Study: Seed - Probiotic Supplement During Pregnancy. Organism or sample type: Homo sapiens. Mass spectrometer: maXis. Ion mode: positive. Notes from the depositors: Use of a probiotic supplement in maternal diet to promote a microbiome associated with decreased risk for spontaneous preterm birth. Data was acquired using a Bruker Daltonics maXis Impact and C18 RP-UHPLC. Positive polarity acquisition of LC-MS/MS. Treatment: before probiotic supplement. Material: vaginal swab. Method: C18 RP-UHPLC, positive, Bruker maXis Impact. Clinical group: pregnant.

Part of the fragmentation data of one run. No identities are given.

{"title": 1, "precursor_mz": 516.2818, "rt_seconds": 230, "mzs": [265.078, 513.275, 514.276, 516.283], "intensities": [1, 1, 1, 100]}

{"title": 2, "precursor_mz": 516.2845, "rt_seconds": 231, "mzs": [89.058, 133.084, 514.262, 516.283], "intensities": [7, 13, 7, 100]}

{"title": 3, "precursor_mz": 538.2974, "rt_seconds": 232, "mzs": [233.079, 277.098, 311.077, 333.061, 535.269, 535.787, 536.283, 538.297], "intensities": [1, 1, 1, 5, 2, 1, 2, 100]}

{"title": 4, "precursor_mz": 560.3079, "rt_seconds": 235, "mzs": [133.084, 333.062, 337.108, 560.309], "intensities": [5, 8, 9, 100]}

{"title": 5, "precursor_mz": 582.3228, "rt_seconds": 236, "mzs": [89.057, 133.084, 233.078, 337.104, 365.145, 558.019, 579.334, 580.332, 582.322], "intensities": [3, 2, 2, 2, 1, 1, 1, 2, 100]}

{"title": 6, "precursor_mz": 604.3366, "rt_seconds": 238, "mzs": [89.054, 385.058, 602.329, 604.335], "intensities": [1, 1, 2, 100]}

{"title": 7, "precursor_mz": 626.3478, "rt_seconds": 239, "mzs": [477.002, 478.990, 541.006, 559.016, 622.032, 623.032, 624.036, 626.349], "intensities": [3, 4, 10, 3, 4, 100, 28, 64]}

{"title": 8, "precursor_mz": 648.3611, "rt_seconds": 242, "mzs": [89.060, 133.086, 337.104, 648.362], "intensities": [5, 5, 32, 100]}

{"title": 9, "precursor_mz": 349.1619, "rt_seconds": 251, "mzs": [181.046, 332.186, 333.208, 349.161], "intensities": [8, 10, 13, 100]}

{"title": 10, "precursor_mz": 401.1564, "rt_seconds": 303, "mzs": [115.957, 401.157], "intensities": [4, 100]}

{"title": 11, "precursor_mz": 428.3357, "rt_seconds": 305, "mzs": [136.062, 186.150, 196.204, 240.194, 241.193, 242.210, 243.213, 286.199], "intensities": [12, 7, 36, 10, 7, 100, 23, 19]}

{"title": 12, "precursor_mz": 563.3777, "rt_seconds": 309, "mzs": [561.339, 563.375], "intensities": [4, 100]}

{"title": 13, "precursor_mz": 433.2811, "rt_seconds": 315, "mzs": [136.061, 137.044, 414.294], "intensities": [100, 32, 5]}

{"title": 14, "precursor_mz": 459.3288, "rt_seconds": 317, "mzs": [243.082, 341.160, 417.164, 457.311, 459.326], "intensities": [7, 15, 5, 5, 100]}

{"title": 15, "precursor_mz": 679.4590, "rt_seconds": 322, "mzs": [337.102, 338.109, 365.134, 366.137, 679.459], "intensities": [8, 4, 16, 4, 100]}

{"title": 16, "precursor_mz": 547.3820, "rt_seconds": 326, "mzs": [233.078, 307.087, 335.192, 337.110, 545.311, 545.372, 547.380], "intensities": [4, 6, 4, 5, 6, 14, 100]}

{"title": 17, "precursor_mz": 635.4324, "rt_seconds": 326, "mzs": [575.263, 633.416, 635.431], "intensities": [4, 13, 100]}

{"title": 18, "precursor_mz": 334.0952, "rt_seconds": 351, "mzs": [77.038, 105.032, 106.036, 149.058, 150.062, 160.990, 161.994, 179.000, 197.011, 215.021, 249.042, 267.053], "intensities": [5, 99, 8, 100, 10, 70, 4, 35, 15, 4, 7, 4]}

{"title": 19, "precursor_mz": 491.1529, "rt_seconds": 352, "mzs": [105.032, 149.059, 150.061, 160.990, 179.001, 197.010, 249.042, 267.052, 326.162, 334.095, 335.097, 337.204, 355.217, 371.079, 372.081, 389.090, 475.107, 476.112], "intensities": [64, 87, 8, 20, 9, 6, 16, 9, 7, 100, 12, 6, 7, 23, 6, 5, 61, 16]}

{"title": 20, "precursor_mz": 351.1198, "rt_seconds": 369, "mzs": [159.118, 259.123, 293.180, 311.189, 331.200, 351.119], "intensities": [5, 5, 10, 9, 4, 100]}

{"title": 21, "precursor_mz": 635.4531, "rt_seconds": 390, "mzs": [142.937, 319.193, 320.195, 335.223, 337.109, 337.202, 338.211, 339.157, 340.158, 355.219, 365.138, 366.140, 451.233, 573.396, 574.400, 610.028, 632.384, 633.376], "intensities": [11, 81, 15, 14, 11, 100, 25, 82, 15, 35, 52, 23, 10, 44, 14, 11, 22, 12]}

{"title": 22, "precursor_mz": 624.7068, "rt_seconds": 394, "mzs": [475.998, 477.992, 540.010, 558.021, 622.034, 623.036, 624.703], "intensities": [3, 5, 12, 4, 100, 19, 20]}

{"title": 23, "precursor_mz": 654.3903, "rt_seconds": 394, "mzs": [89.060, 133.087, 144.076, 163.077, 177.113, 335.168, 336.167, 337.168, 353.177, 365.139, 407.206, 451.231, 495.263, 651.409, 652.045, 652.379, 652.715, 654.390], "intensities": [1, 3, 3, 1, 1, 9, 2, 3, 3, 7, 3, 1, 2, 1, 9, 5, 3, 100]}

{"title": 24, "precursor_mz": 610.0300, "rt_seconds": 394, "mzs": [89.059, 102.068, 121.065, 124.080, 133.086, 144.076, 163.076, 177.112, 243.122, 247.206, 363.178, 407.205, 451.234, 495.259, 567.976, 608.023, 608.357, 610.028], "intensities": [4, 2, 1, 3, 6, 1, 1, 2, 1, 2, 1, 1, 2, 2, 1, 12, 8, 100]}

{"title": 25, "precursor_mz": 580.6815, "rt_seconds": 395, "mzs": [89.060, 102.067, 121.065, 133.086, 144.076, 163.074, 166.092, 177.113, 233.071, 247.208, 407.204, 451.235, 495.257, 578.367, 578.670, 578.869, 579.005, 580.676], "intensities": [2, 2, 2, 4, 2, 1, 1, 2, 2, 3, 2, 2, 2, 10, 13, 9, 13, 100]}

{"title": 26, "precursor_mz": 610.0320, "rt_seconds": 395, "mzs": [89.061, 121.062, 133.086, 163.074, 177.113, 188.105, 247.203, 365.141, 407.209, 451.236, 495.261, 580.673, 606.434, 606.882, 607.430, 608.026, 608.352, 610.028], "intensities": [3, 1, 3, 1, 2, 1, 1, 1, 2, 1, 1, 1, 2, 1, 3, 9, 8, 100]}

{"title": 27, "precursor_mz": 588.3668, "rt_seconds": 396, "mzs": [89.060, 121.064, 133.087, 177.114, 189.043, 233.069, 247.207, 407.211, 451.232, 495.264, 566.000, 566.335, 566.671, 567.009, 571.321, 571.657, 585.407, 585.668], "intensities": [17, 12, 22, 20, 11, 16, 13, 16, 18, 13, 100, 78, 45, 18, 14, 12, 11, 12]}

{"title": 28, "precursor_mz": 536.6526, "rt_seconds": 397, "mzs": [89.059, 102.068, 121.065, 124.082, 133.087, 144.078, 177.114, 247.208, 363.178, 407.206, 451.234, 463.258, 495.267, 534.343, 534.646, 534.845, 534.979, 536.650], "intensities": [3, 1, 3, 2, 4, 1, 3, 2, 1, 3, 3, 1, 1, 21, 14, 13, 12, 100]}

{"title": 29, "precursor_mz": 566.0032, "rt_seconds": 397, "mzs": [80.056, 89.060, 133.087, 144.079, 177.114, 233.072, 419.225, 451.234, 495.264, 521.976, 562.407, 562.498, 563.408, 563.497, 563.999, 564.331, 564.419, 566.001], "intensities": [1, 3, 3, 1, 1, 2, 3, 2, 1, 1, 3, 4, 6, 5, 12, 11, 1, 100]}

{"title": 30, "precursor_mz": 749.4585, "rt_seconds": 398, "mzs": [89.060, 102.068, 121.065, 124.081, 133.086, 155.100, 177.113, 247.208, 291.232, 746.450, 746.951, 747.456, 749.456], "intensities": [2, 1, 1, 1, 2, 1, 1, 1, 1, 1, 1, 1, 100]}
